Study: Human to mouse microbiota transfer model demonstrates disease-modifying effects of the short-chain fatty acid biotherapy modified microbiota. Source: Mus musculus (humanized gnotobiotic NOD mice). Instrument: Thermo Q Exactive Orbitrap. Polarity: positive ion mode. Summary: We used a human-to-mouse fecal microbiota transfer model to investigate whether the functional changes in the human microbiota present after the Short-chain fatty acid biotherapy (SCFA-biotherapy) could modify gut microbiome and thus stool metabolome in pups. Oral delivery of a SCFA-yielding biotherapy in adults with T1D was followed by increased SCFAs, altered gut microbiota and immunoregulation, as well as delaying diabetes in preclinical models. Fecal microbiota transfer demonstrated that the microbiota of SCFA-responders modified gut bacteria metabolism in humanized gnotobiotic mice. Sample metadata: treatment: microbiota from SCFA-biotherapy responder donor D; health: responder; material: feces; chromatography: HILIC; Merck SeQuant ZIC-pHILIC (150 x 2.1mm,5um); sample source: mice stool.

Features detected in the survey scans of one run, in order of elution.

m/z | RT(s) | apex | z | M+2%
346.1612 | 740 | 1.7e6 | - | -
241.1299 | 741 | 6.4e6 | - | -
274.1400 | 741 | 5.7e6 | 1 | -
291.1552 | 741 | 4.2e6 | - | -
215.1395 | 741 | 3.8e6 | - | -
257.1132 | 741 | 3.0e6 | - | -
254.1501 | 741 | 2.8e6 | - | -
371.1436 | 741 | 2.2e6 | - | -
194.1029 | 741 | 1.9e6 | - | -
222.0770 | 741 | 1.7e6 | - | -
409.1813 | 741 | 2.6e6 | - | -
348.1413 | 741 | 1.8e6 | - | -
316.1513 | 741 | 1.7e6 | - | -
410.1665 | 741 | 1.4e6 | - | -
168.0694 | 741 | 1.3e6 | - | -
247.1406 | 741 | 1.2e6 | - | -
245.1500 | 742 | 6.0e6 | - | -
284.1248 | 743 | 1.7e6 | - | -
313.1527 | 743 | 1.5e6 | - | -
357.1785 | 744 | 3.8e6 | 1 | -
425.2397 | 744 | 2.2e6 | - | -
339.1682 | 744 | 1.3e6 | - | -
224.1286 | 745 | 2.0e6 | - | -
275.1601 | 745 | 1.4e6 | - | -
202.0713 | 746 | 6.2e6 | - | -
288.1915 | 746 | 2.8e6 | - | -
216.1235 | 746 | 2.6e6 | - | -
231.1706 | 746 | 2.3e6 | - | -
315.0885 | 747 | 3.3e6 | - | -
206.0664 | 747 | 3.1e6 | - | -
403.1830 | 747 | 1.9e6 | - | -
195.0382 | 747 | 1.4e6 | - | -
174.0391 | 748 | 4.9e6 | - | -
173.0561 | 748 | 2.4e6 | - | -
193.0901 | 748 | 1.9e6 | - | -
345.1288 | 748 | 1.9e6 | - | -
276.1437 | 748 | 1.8e6 | - | -
373.2088 | 748 | 1.5e6 | - | -
591.7679 | 748 | 1.2e6 | - | -
197.0794 | 748 | 1.2e6 | - | -
211.1060 | 749 | 4.3e6 | - | -
258.1336 | 749 | 3.9e6 | - | -
148.0970 | 749 | 3.9e6 | - | -
242.1589 | 749 | 3.1e6 | - | -
266.1117 | 749 | 2.2e6 | - | -
262.0925 | 749 | 1.8e6 | - | -
199.0703 | 749 | 1.4e6 | - | -
263.1241 | 749 | 1.3e6 | - | -
253.1550 | 750 | 4.0e6 | - | -
177.0874 | 750 | 2.7e6 | - | -
343.1626 | 750 | 2.6e6 | - | -
307.0926 | 750 | 2.4e6 | - | -
291.1189 | 750 | 2.2e6 | - | -
314.1714 | 750 | 2.1e6 | - | -
163.0715 | 750 | 1.3e6 | - | -
318.1668 | 750 | 1.2e6 | - | -
385.1224 | 750 | 1.2e6 | - | -
145.0610 | 750 | 1.2e6 | - | -
240.1233 | 751 | 5.3e6 | - | -
267.1203 | 751 | 1.7e6 | - | -
513.2675 | 751 | 1.3e6 | - | -
401.2148 | 751 | 1.3e6 | - | -
439.1875 | 751 | 1.2e6 | - | -
167.0818 | 751 | 1.1e6 | - | -
565.1557 | 751 | 4.0e6 | - | -
288.1204 | 751 | 1.6e6 | - | -
430.1937 | 751 | 1.2e6 | - | -
146.1178 | 752 | 4.6e6 | - | -
475.3260 | 752 | 3.9e6 | - | -
271.1013 | 752 | 1.4e6 | - | -
340.1246 | 752 | 1.3e6 | - | -
587.1378 | 752 | 1.3e6 | - | -
407.1660 | 753 | 5.3e6 | 1 | -
183.0963 | 753 | 2.2e6 | - | -
345.1777 | 753 | 1.6e6 | - | -
353.1706 | 753 | 1.5e6 | - | -
324.1155 | 753 | 1.2e6 | - | -
305.0844 | 754 | 1.7e6 | - | -
359.1623 | 754 | 1.4e6 | - | -
366.1301 | 754 | 1.3e6 | - | -
116.0822 | 755 | 5.0e6 | - | -
259.1654 | 755 | 2.6e6 | - | -
219.1343 | 755 | 2.5e6 | - | -
361.2083 | 755 | 1.9e6 | - | -
566.1587 | 755 | 1.4e6 | - | -
407.1050 | 755 | 1.4e6 | - | -
427.2444 | 755 | 1.1e6 | - | -
302.1356 | 757 | 5.3e6 | - | -
224.0556 | 757 | 3.2e6 | - | -
116.0886 | 757 | 2.6e6 | - | -
372.1415 | 757 | 1.5e6 | - | -
200.1763 | 758 | 4.2e6 | - | -
117.0681 | 758 | 4.1e6 | - | -
231.1600 | 758 | 2.5e6 | - | -
334.1250 | 758 | 2.5e6 | - | -
160.0349 | 758 | 1.5e6 | - | -
168.0657 | 758 | 1.2e6 | - | -
411.0572 | 759 | 3.1e6 | - | -
255.1070 | 759 | 2.3e6 | - | -
701.4937 | 759 | 2.2e6 | 1 | -
